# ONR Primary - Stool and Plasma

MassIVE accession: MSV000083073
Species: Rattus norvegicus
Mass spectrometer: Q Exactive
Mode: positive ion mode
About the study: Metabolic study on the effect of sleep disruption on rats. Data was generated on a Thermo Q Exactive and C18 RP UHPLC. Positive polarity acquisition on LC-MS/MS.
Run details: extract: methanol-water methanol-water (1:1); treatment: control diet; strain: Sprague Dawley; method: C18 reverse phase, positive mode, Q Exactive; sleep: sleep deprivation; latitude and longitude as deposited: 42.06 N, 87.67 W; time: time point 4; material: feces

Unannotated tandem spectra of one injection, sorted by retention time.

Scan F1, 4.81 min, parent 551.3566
134.0965 100
180.1019 78
215.8125 5
259.1804 24

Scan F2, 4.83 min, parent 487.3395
53.8992 4
107.0860 10
109.1013 9
133.1013 7
427.2455 8
469.2915 12
487.3389 100

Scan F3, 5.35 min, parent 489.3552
86.0970 8
109.1012 8
118.1290 6
128.0653 6
132.1015 8
186.0723 7
201.2108 6
413.2333 9
430.2096 8
489.3528 100

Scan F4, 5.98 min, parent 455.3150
81.0702 9
95.0862 9
107.0860 10
109.1014 10
121.1012 12
133.1012 7
135.1168 12
149.0958 8
161.1322 13
455.3110 100

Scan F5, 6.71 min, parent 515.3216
80.9484 21
244.1882 7
326.0587 7
384.3101 7
515.3163 100

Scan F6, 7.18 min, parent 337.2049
51.4327 10
57.1007 10
132.7448 14
279.9534 16
337.2051 100

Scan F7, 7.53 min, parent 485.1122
95.9897 3
389.6536 5
485.1129 100

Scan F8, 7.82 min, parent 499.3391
72.0934 3
80.9484 43
83.0460 3
245.7933 3
499.3385 100

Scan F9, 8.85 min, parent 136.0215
93.0706 4
94.9002 4
95.0607 5
107.0861 4
109.0761 10
116.0755 3
136.0215 100

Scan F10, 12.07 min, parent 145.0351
56.9655 3
62.9298 11
84.9603 42
97.0080 8
102.9706 11
103.9560 5
120.9809 6
121.9663 61
122.0194 100
145.0352 5

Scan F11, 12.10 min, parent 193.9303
58.0658 26
84.9602 41
102.9706 12
111.9685 8
120.9809 6
135.0440 100
141.9701 5
170.9729 10
188.9248 15
193.9301 6

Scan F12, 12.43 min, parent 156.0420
72.9378 73
74.0970 19
90.9481 30
108.9587 8
113.9639 100
114.9670 8
115.9642 10
130.0629 10
131.9743 66
156.0420 96
